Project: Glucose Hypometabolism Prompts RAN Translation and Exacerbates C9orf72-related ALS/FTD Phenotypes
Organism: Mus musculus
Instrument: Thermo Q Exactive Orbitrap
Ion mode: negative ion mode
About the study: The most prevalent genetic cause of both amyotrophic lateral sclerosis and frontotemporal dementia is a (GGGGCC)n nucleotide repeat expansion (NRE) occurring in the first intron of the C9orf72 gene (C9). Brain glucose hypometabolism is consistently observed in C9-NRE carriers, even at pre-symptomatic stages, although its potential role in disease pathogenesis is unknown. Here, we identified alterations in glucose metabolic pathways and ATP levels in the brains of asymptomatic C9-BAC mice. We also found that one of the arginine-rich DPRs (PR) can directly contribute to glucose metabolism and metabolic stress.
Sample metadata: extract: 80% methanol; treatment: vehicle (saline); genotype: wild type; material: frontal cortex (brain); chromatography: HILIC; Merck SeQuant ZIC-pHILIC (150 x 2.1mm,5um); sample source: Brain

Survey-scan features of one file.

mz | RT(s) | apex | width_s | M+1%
243.062 | 359 | 1.5e7 | 13 | 10
303.083 | 359 | 3.9e6 | 13 | 12
111.020 | 359 | 1.1e6 | 18 | 5
325.065 | 359 | 7.0e5 | 15 | 13
487.131 | 359 | 6.5e5 | 10 | 20
279.039 | 360 | 4.3e6 | 13 | 10
306.058 | 360 | 2.6e6 | 15 | 10
133.992 | 367 | 3.4e5 | 12 | 5
151.061 | 370 | 9.1e5 | 15 | 6
379.100 | 370 | 3.0e5 | 11 | 16
155.002 | 373 | 1.1e6 | 58 | -
375.054 | 374 | 3.2e5 | 14 | 13
135.031 | 375 | 1.9e7 | 14 | 6
293.052 | 375 | 1.3e6 | 14 | 11
89.024 | 377 | 1.2e6 | 21 | -
102.020 | 378 | 5.3e5 | 14 | 4
217.034 | 379 | 5.3e5 | 21 | 8
89.024 | 382 | 1.2e6 | 16 | -
253.093 | 393 | 3.7e5 | 13 | 11
164.071 | 395 | 6.3e6 | 13 | 10
89.024 | 400 | 1.2e6 | 6 | -
103.040 | 400 | 5.1e5 | 15 | 5
130.087 | 408 | 1.0e7 | 13 | 0
87.009 | 408 | 7.0e5 | 8 | -
131.090 | 408 | 6.7e5 | 13 | 3
118.918 | 413 | 4.5e5 | 23 | -
88.004 | 413 | 4.4e5 | 67 | -
87.009 | 414 | 1.3e6 | 15 | 4
267.073 | 420 | 1.5e7 | 14 | 11
535.154 | 420 | 6.8e5 | 11 | 22
349.076 | 420 | 5.0e5 | 20 | 14
218.103 | 422 | 9.4e6 | 11 | 10
437.214 | 422 | 7.8e5 | 7 | 20
281.099 | 422 | 6.0e5 | 10 | 10
486.184 | 422 | 4.3e5 | 9 | 20
557.136 | 422 | 3.3e5 | 12 | 27
410.130 | 423 | 8.5e5 | 11 | 16
392.120 | 423 | 7.0e5 | 11 | 17
117.019 | 429 | 5.3e5 | 177 | -
130.051 | 434 | 6.3e5 | 13 | 6
